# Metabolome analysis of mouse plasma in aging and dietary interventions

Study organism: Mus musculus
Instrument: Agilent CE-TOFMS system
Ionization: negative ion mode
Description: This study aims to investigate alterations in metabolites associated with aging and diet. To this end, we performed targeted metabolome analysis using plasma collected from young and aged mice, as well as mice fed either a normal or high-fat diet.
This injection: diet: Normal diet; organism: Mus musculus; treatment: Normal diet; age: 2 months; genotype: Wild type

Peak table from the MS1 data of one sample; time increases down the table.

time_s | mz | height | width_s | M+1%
259 | 120.715 | 3.2e3 | 5 | -
259 | 194.984 | 2.7e3 | 13 | -
259 | 58.736 | 4.2e3 | 5 | -
259 | 106.021 | 2.2e3 | 21 | -
259 | 118.616 | 1.8e3 | 5 | -
259 | 118.571 | 1.8e3 | 7 | -
259 | 66.000 | 1.4e3 | 27 | -
260 | 60.369 | 4.8e3 | 9 | -
260 | 118.280 | 2.0e3 | 6 | -
260 | 61.737 | 1.4e3 | 3 | -
261 | 121.213 | 2.2e3 | 5 | -
261 | 61.815 | 1.3e3 | 5 | -
263 | 117.971 | 1.6e3 | 8 | -
264 | 59.841 | 9.0e3 | 4 | -
264 | 60.410 | 4.5e3 | 8 | -
264 | 120.414 | 4.4e3 | 5 | -
264 | 106.025 | 2.2e3 | 8 | -
265 | 119.943 | 7.0e3 | 5 | -
265 | 61.317 | 2.1e3 | 5 | -
265 | 121.598 | 1.6e3 | 6 | -
266 | 61.742 | 1.5e3 | 3 | -
267 | 60.681 | 3.2e3 | 9 | -
267 | 118.894 | 1.6e3 | 5 | -
267 | 92.593 | 1.5e3 | 5 | -
268 | 121.419 | 1.9e3 | 7 | -
268 | 92.615 | 1.5e3 | 5 | -
269 | 60.487 | 4.2e3 | 3 | -
269 | 121.637 | 1.5e3 | 5 | -
269 | 92.197 | 5.0e3 | 4 | -
269 | 60.699 | 3.1e3 | 5 | -
269 | 122.041 | 2.8e3 | 8 | -
270 | 121.560 | 1.7e3 | 6 | -
271 | 60.184 | 6.8e3 | 13 | -
271 | 121.412 | 1.9e3 | 7 | -
271 | 121.355 | 1.9e3 | 6 | -
271 | 118.419 | 1.9e3 | 6 | -
272 | 121.868 | 1.4e3 | 6 | -
273 | 60.749 | 2.9e3 | 5 | -
273 | 344.977 | 1.6e3 | 61 | -
273 | 92.649 | 1.5e3 | 6 | -
273 | 120.664 | 3.1e3 | 11 | -
273 | 194.984 | 2.4e3 | 11 | -
274 | 118.672 | 1.8e3 | 7 | -
274 | 118.009 | 1.7e3 | 6 | -
274 | 61.646 | 1.6e3 | 7 | -
275 | 106.021 | 1.9e3 | 7 | -
275 | 73.030 | 1.4e3 | 73 | -
275 | 58.793 | 4.2e3 | 3 | -
275 | 60.867 | 2.8e3 | 5 | -
275 | 118.843 | 1.8e3 | 9 | -
276 | 118.717 | 1.7e3 | 7 | -
277 | 60.121 | 9.1e3 | 9 | -
277 | 60.166 | 6.9e3 | 5 | -
277 | 92.314 | 3.1e3 | 10 | -
277 | 118.971 | 1.7e3 | 12 | -
277 | 94.991 | 1.6e3 | 27 | -
277 | 61.938 | 1.3e3 | 8 | -
278 | 61.445 | 1.9e3 | 5 | -
278 | 61.719 | 1.5e3 | 5 | -
279 | 60.808 | 2.8e3 | 9 | -
279 | 120.741 | 2.9e3 | 8 | -
280 | 120.173 | 7.3e3 | 4 | -
280 | 134.044 | 2.8e3 | 52 | -
280 | 121.701 | 1.5e3 | 5 | -
281 | 60.591 | 3.6e3 | 6 | -
281 | 61.363 | 2.0e3 | 8 | -
281 | 58.820 | 4.1e3 | 5 | -
281 | 92.341 | 2.9e3 | 7 | -
281 | 118.730 | 1.6e3 | 7 | -
282 | 58.971 | 4.4e3 | 8 | -
282 | 58.625 | 3.8e3 | 5 | -
282 | 61.769 | 1.5e3 | 4 | -
283 | 60.745 | 3.0e3 | 7 | -
283 | 194.984 | 2.7e3 | 9 | -
283 | 58.700 | 4.3e3 | 7 | -
283 | 72.994 | 1.4e3 | 83 | -
284 | 134.047 | 2.3e3 | 8 | -
285 | 119.835 | 8.0e3 | 5 | -
285 | 58.798 | 4.2e3 | 7 | -
285 | 61.090 | 3.2e3 | 13 | -
285 | 94.995 | 1.4e3 | 9 | -
285 | 60.130 | 8.4e3 | 7 | -
285 | 60.917 | 2.5e3 | 9 | -
287 | 61.144 | 2.5e3 | 10 | -
287 | 92.592 | 1.6e3 | 9 | -
287 | 118.908 | 1.6e3 | 5 | -
287 | 118.926 | 1.8e3 | 9 | -
288 | 120.612 | 3.4e3 | 5 | -
288 | 92.481 | 2.0e3 | 6 | -
288 | 123.993 | 1.9e3 | 14 | -
289 | 106.025 | 2.0e3 | 6 | -
289 | 294.981 | 2.0e3 | 112 | -
290 | 61.172 | 2.4e3 | 6 | -
290 | 61.710 | 1.6e3 | 5 | -
291 | 61.792 | 1.4e3 | 6 | -
292 | 59.895 | 8.3e3 | 7 | -
292 | 194.984 | 2.9e3 | 12 | -
292 | 117.946 | 1.5e3 | 6 | -
292 | 121.701 | 1.4e3 | 5 | -
292 | 61.774 | 1.4e3 | 7 | -
293 | 60.491 | 4.0e3 | 5 | -
293 | 121.412 | 1.9e3 | 5 | -
293 | 121.445 | 1.7e3 | 5 | -
293 | 118.971 | 1.6e3 | 4 | -
294 | 60.184 | 6.7e3 | 9 | -
294 | 58.838 | 4.2e3 | 6 | -
294 | 66.000 | 1.4e3 | 11 | -
294 | 61.094 | 3.0e3 | 5 | -
294 | 121.547 | 1.7e3 | 4 | -
295 | 92.257 | 3.6e3 | 5 | -
296 | 121.676 | 1.5e3 | 9 | -
296 | 123.993 | 1.9e3 | 4 | -
297 | 120.766 | 2.8e3 | 13 | -
297 | 134.044 | 2.8e3 | 52 | -
297 | 60.885 | 2.6e3 | 7 | -
297 | 144.996 | 2.5e3 | 241 | -
297 | 121.207 | 2.3e3 | 5 | -
297 | 118.787 | 1.7e3 | 10 | -
297 | 121.733 | 1.4e3 | 5 | -
297 | 61.847 | 1.4e3 | 6 | -
297 | 61.883 | 1.3e3 | 8 | -
297 | 73.030 | 1.3e3 | 25 | -
298 | 92.190 | 5.3e3 | 10 | -
298 | 58.865 | 4.1e3 | 8 | -
299 | 59.949 | 7.4e3 | 8 | -
299 | 60.139 | 7.3e3 | 3 | -
299 | 118.964 | 1.8e3 | 3 | -
299 | 123.989 | 1.7e3 | 3 | -
299 | 61.591 | 1.6e3 | 4 | -
300 | 62.067 | 1.4e3 | 7 | -
301 | 60.514 | 3.9e3 | 7 | -
301 | 118.078 | 1.9e3 | 9 | -
301 | 118.780 | 1.6e3 | 7 | -
302 | 62.098 | 1.4e3 | 5 | -
304 | 61.090 | 2.9e3 | 7 | -
304 | 59.913 | 8.0e3 | 5 | -
304 | 120.242 | 5.6e3 | 8 | -
305 | 118.856 | 1.6e3 | 5 | -
306 | 121.432 | 1.9e3 | 6 | -
306 | 118.710 | 1.7e3 | 7 | -
306 | 61.673 | 1.5e3 | 5 | -
306 | 61.957 | 1.5e3 | 9 | -
306 | 60.908 | 2.6e3 | 4 | -
308 | 60.740 | 3.0e3 | 9 | -
308 | 121.675 | 1.5e3 | 3 | -
308 | 60.645 | 3.5e3 | 17 | -
308 | 141.016 | 1.3e3 | 13 | -
310 | 120.242 | 5.7e3 | 7 | -
310 | 121.708 | 1.6e3 | 7 | -
310 | 121.906 | 1.3e3 | 6 | -
310 | 92.442 | 2.4e3 | 5 | -
311 | 60.206 | 6.2e3 | 4 | -
311 | 58.713 | 3.9e3 | 5 | -
312 | 60.378 | 4.7e3 | 5 | -
312 | 62.048 | 2.3e3 | 9 | -
312 | 164.055 | 1.5e3 | 194 | -
312 | 61.884 | 1.4e3 | 5 | -
313 | 59.895 | 8.3e3 | 5 | -
313 | 61.354 | 1.9e3 | 3 | -
313 | 118.933 | 1.7e3 | 4 | -
313 | 62.153 | 1.4e3 | 5 | -
314 | 61.755 | 1.6e3 | 6 | -
314 | 121.855 | 1.4e3 | 5 | -
314 | 60.518 | 3.8e3 | 5 | -
314 | 121.476 | 1.9e3 | 4 | -
314 | 61.454 | 1.8e3 | 4 | -
315 | 61.518 | 1.7e3 | 4 | -
315 | 94.995 | 1.6e3 | 13 | -
316 | 121.137 | 2.7e3 | 8 | -
316 | 106.025 | 2.1e3 | 7 | -
316 | 61.737 | 1.4e3 | 7 | -
316 | 61.819 | 1.4e3 | 9 | -
317 | 77.999 | 4.4e3 | 5 | -
319 | 119.936 | 6.6e3 | 4 | -
319 | 118.958 | 1.7e3 | 6 | -
320 | 60.166 | 6.8e3 | 20 | -
320 | 60.473 | 4.0e3 | 3 | -
320 | 60.509 | 4.0e3 | 5 | -
320 | 60.645 | 3.4e3 | 5 | -
320 | 150.048 | 2.1e3 | 292 | -
320 | 92.626 | 1.6e3 | 9 | -
320 | 92.733 | 1.4e3 | 3 | -
320 | 124.036 | 2.9e3 | 82 | -
320 | 106.025 | 2.1e3 | 14 | -
320 | 121.419 | 1.8e3 | 6 | -
321 | 59.950 | 7.4e3 | 4 | -
321 | 120.498 | 4.0e3 | 9 | -
321 | 61.700 | 1.5e3 | 7 | -
322 | 61.354 | 2.0e3 | 6 | -
322 | 194.984 | 2.7e3 | 21 | -
322 | 121.817 | 1.4e3 | 9 | -
324 | 60.772 | 2.9e3 | 5 | -
324 | 194.989 | 2.6e3 | 8 | -
325 | 120.632 | 3.3e3 | 3 | -
326 | 118.933 | 1.7e3 | 11 | -
328 | 60.310 | 5.3e3 | 5 | -
328 | 123.989 | 2.0e3 | 10 | -
329 | 61.554 | 1.6e3 | 7 | -
330 | 58.900 | 4.0e3 | 7 | -
330 | 92.161 | 9.2e3 | 9 | 10
331 | 194.988 | 2.5e3 | 5 | -
331 | 61.783 | 1.4e3 | 8 | -
332 | 62.029 | 2.5e3 | 20 | -
332 | 121.291 | 2.1e3 | 6 | -
333 | 120.536 | 3.8e3 | 7 | -
334 | 120.702 | 3.0e3 | 3 | -
334 | 61.108 | 2.8e3 | 5 | -
334 | 121.406 | 2.0e3 | 9 | -
334 | 118.539 | 1.9e3 | 3 | -
336 | 60.184 | 6.3e3 | 7 | -
336 | 194.984 | 2.7e3 | 9 | -
337 | 60.931 | 2.5e3 | 7 | -
337 | 118.135 | 2.0e3 | 7 | -
338 | 60.364 | 4.7e3 | 4 | -
338 | 60.414 | 4.4e3 | 5 | -
338 | 60.817 | 2.8e3 | 7 | -
338 | 118.565 | 1.9e3 | 8 | -
338 | 120.997 | 2.4e3 | 5 | -
339 | 60.591 | 3.7e3 | 5 | -
339 | 60.532 | 3.6e3 | 5 | -
339 | 120.869 | 2.5e3 | 8 | -
340 | 121.221 | 2.3e3 | 6 | -
340 | 61.363 | 2.1e3 | 6 | -
340 | 118.844 | 1.6e3 | 5 | -
340 | 59.841 | 9.0e3 | 5 | -
340 | 121.214 | 2.4e3 | 8 | -
340 | 294.981 | 2.2e3 | 86 | -
341 | 58.704 | 4.1e3 | 5 | -
341 | 121.547 | 1.8e3 | 5 | -
342 | 60.527 | 3.7e3 | 3 | -
342 | 92.256 | 3.8e3 | 7 | -
343 | 118.552 | 1.8e3 | 5 | -
344 | 120.173 | 7.1e3 | 3 | -
344 | 194.989 | 2.7e3 | 7 | -
344 | 60.917 | 2.6e3 | 7 | -
344 | 121.329 | 2.0e3 | 5 | -
344 | 118.641 | 1.6e3 | 4 | -
344 | 92.604 | 1.5e3 | 6 | -
345 | 118.666 | 1.6e3 | 5 | -
345 | 77.023 | 1.5e3 | 27 | -
346 | 60.509 | 3.9e3 | 5 | -
346 | 106.021 | 2.1e3 | 8 | -
346 | 118.375 | 2.0e3 | 10 | -
346 | 123.988 | 2.0e3 | 9 | -
346 | 118.856 | 1.6e3 | 5 | -
346 | 62.031 | 2.4e3 | 9 | -
346 | 118.774 | 1.7e3 | 7 | -
347 | 60.446 | 4.5e3 | 7 | -
348 | 61.792 | 1.4e3 | 5 | -
348 | 123.993 | 1.9e3 | 35 | -
349 | 119.930 | 6.9e3 | 4 | -
349 | 120.274 | 5.3e3 | 7 | -
350 | 60.781 | 2.7e3 | 5 | -
350 | 60.618 | 3.5e3 | 7 | -
350 | 194.984 | 2.8e3 | 7 | -
350 | 118.261 | 2.0e3 | 6 | -
352 | 106.025 | 2.1e3 | 13 | -
352 | 120.638 | 3.4e3 | 5 | -
352 | 121.355 | 2.0e3 | 9 | -
353 | 59.868 | 8.9e3 | 6 | -
353 | 60.374 | 4.8e3 | 9 | -
353 | 60.414 | 4.7e3 | 8 | -
353 | 682.022 | 1.6e3 | 39 | -
354 | 121.720 | 1.5e3 | 5 | -
354 | 61.655 | 1.5e3 | 7 | -
354 | 119.968 | 6.4e3 | 5 | -
355 | 118.204 | 1.9e3 | 9 | -
356 | 60.184 | 6.7e3 | 25 | -
356 | 120.536 | 3.7e3 | 5 | -
356 | 118.489 | 1.9e3 | 5 | -
356 | 61.870 | 1.4e3 | 5 | -
357 | 58.713 | 4.2e3 | 7 | -
357 | 118.299 | 2.0e3 | 7 | -
357 | 89.025 | 1.3e3 | 9 | -
358 | 60.166 | 6.9e3 | 10 | -
358 | 58.967 | 4.4e3 | 9 | -
358 | 58.972 | 4.3e3 | 11 | -
358 | 121.143 | 2.7e3 | 10 | -
358 | 194.989 | 2.5e3 | 9 | -
360 | 120.173 | 7.3e3 | 9 | -
360 | 120.977 | 2.4e3 | 4 | -
360 | 118.590 | 1.8e3 | 7 | -
360 | 118.933 | 1.6e3 | 4 | -
360 | 91.033 | 1.5e3 | 5 | -
360 | 121.746 | 1.5e3 | 6 | -
360 | 120.190 | 7.3e3 | 5 | -
360 | 119.981 | 6.2e3 | 5 | -
360 | 58.696 | 4.1e3 | 4 | -
360 | 94.992 | 1.6e3 | 29 | -
361 | 121.175 | 2.4e3 | 4 | -
361 | 118.514 | 1.8e3 | 5 | -
362 | 152.064 | 2.4e3 | 58 | -
362 | 121.253 | 2.1e3 | 5 | -
363 | 92.224 | 4.5e3 | 5 | -
364 | 58.704 | 4.3e3 | 5 | -
364 | 120.817 | 2.7e3 | 7 | -
364 | 61.472 | 1.7e3 | 11 | -
364 | 60.903 | 2.5e3 | 5 | -
364 | 121.304 | 2.0e3 | 10 | -
365 | 61.181 | 2.3e3 | 7 | -
365 | 118.767 | 1.7e3 | 7 | -
365 | 65.999 | 1.6e3 | 19 | -
366 | 60.482 | 3.8e3 | 5 | -
366 | 72.995 | 1.5e3 | 43 | -
366 | 61.349 | 2.0e3 | 8 | -
366 | 121.445 | 1.7e3 | 7 | -
367 | 118.799 | 1.6e3 | 7 | -
368 | 120.173 | 7.2e3 | 13 | -
368 | 121.753 | 1.4e3 | 7 | -
368 | 118.540 | 1.8e3 | 8 | -
368 | 121.618 | 1.5e3 | 7 | -
369 | 60.772 | 3.0e3 | 5 | -
369 | 106.021 | 2.1e3 | 22 | -
369 | 123.993 | 2.0e3 | 7 | -
370 | 60.166 | 6.8e3 | 19 | -
370 | 120.357 | 4.6e3 | 7 | -
371 | 61.090 | 3.1e3 | 5 | -
371 | 194.983 | 2.8e3 | 12 | -
371 | 118.122 | 2.0e3 | 5 | -
372 | 120.990 | 2.5e3 | 5 | -
372 | 118.350 | 2.1e3 | 5 | -
373 | 118.761 | 1.7e3 | 5 | -
374 | 120.594 | 3.5e3 | 3 | -
375 | 92.425 | 2.4e3 | 9 | -
375 | 61.226 | 2.2e3 | 4 | -
375 | 92.481 | 2.0e3 | 6 | -
375 | 118.710 | 1.8e3 | 7 | -
376 | 118.927 | 1.8e3 | 5 | -
376 | 118.964 | 1.7e3 | 8 | -
376 | 92.190 | 4.7e3 | 3 | -
376 | 60.681 | 3.1e3 | 3 | -
376 | 123.989 | 2.0e3 | 5 | -
376 | 61.701 | 1.5e3 | 6 | -
377 | 60.184 | 6.5e3 | 9 | -
377 | 106.025 | 2.0e3 | 11 | -
377 | 61.472 | 1.8e3 | 4 | -
377 | 344.977 | 1.6e3 | 114 | -
377 | 121.733 | 1.4e3 | 5 | -
377 | 66.000 | 1.4e3 | 9 | -
378 | 60.826 | 2.8e3 | 8 | -
378 | 61.317 | 2.1e3 | 6 | -
378 | 121.496 | 1.7e3 | 8 | -
379 | 118.793 | 1.6e3 | 5 | -
379 | 164.055 | 1.5e3 | 128 | -
380 | 92.224 | 4.8e3 | 9 | -
380 | 118.204 | 1.9e3 | 6 | -
380 | 118.717 | 1.7e3 | 4 | -
380 | 73.030 | 1.4e3 | 144 | -
380 | 60.709 | 3.2e3 | 6 | -
381 | 96.973 | 1.6e3 | 109 | -
382 | 61.190 | 2.2e3 | 7 | -
382 | 118.933 | 1.7e3 | 5 | -
382 | 118.971 | 1.7e3 | 6 | -
383 | 194.989 | 2.7e3 | 31 | -
383 | 124.035 | 2.5e3 | 5 | -
383 | 106.021 | 1.8e3 | 11 | -
384 | 121.637 | 1.5e3 | 5 | -
384 | 122.041 | 2.7e3 | 5 | -
385 | 152.059 | 2.0e3 | 4 | -
385 | 77.022 | 1.5e3 | 8 | -
386 | 120.319 | 4.9e3 | 5 | -
386 | 61.167 | 2.6e3 | 13 | -
386 | 62.028 | 2.5e3 | 15 | -
386 | 92.313 | 3.2e3 | 5 | -
386 | 61.363 | 1.9e3 | 7 | -
386 | 61.646 | 1.6e3 | 5 | -
387 | 120.408 | 4.4e3 | 5 | -
387 | 118.768 | 1.7e3 | 11 | -
388 | 121.573 | 1.6e3 | 7 | -
388 | 58.758 | 4.1e3 | 7 | -
388 | 92.291 | 3.2e3 | 7 | -
388 | 123.989 | 2.1e3 | 6 | -
389 | 60.591 | 3.6e3 | 7 | -
390 | 124.036 | 2.7e3 | 92 | -
390 | 118.059 | 1.9e3 | 5 | -
390 | 118.958 | 1.7e3 | 6 | -
390 | 60.166 | 6.7e3 | 9 | -
390 | 120.920 | 2.5e3 | 8 | -
390 | 61.190 | 2.3e3 | 5 | -
390 | 61.253 | 2.0e3 | 5 | -
390 | 61.340 | 2.0e3 | 5 | -
391 | 60.826 | 2.7e3 | 7 | -
391 | 72.993 | 1.4e3 | 11 | -
391 | 121.874 | 1.3e3 | 4 | -
392 | 91.035 | 1.8e3 | 9 | -
392 | 61.810 | 1.4e3 | 7 | -
392 | 121.599 | 1.6e3 | 5 | -
392 | 118.908 | 1.5e3 | 5 | -
394 | 123.993 | 2.0e3 | 20 | -
394 | 61.536 | 1.7e3 | 8 | -
394 | 60.672 | 3.3e3 | 10 | -
394 | 65.998 | 1.6e3 | 9 | -
395 | 92.470 | 2.0e3 | 6 | -
395 | 118.799 | 1.6e3 | 3 | -
396 | 92.162 | 5.4e3 | 4 | -
396 | 118.641 | 1.7e3 | 11 | -
397 | 58.972 | 4.3e3 | 5 | -
397 | 106.025 | 2.1e3 | 13 | -
397 | 121.894 | 1.3e3 | 5 | -
398 | 123.989 | 1.9e3 | 5 | -
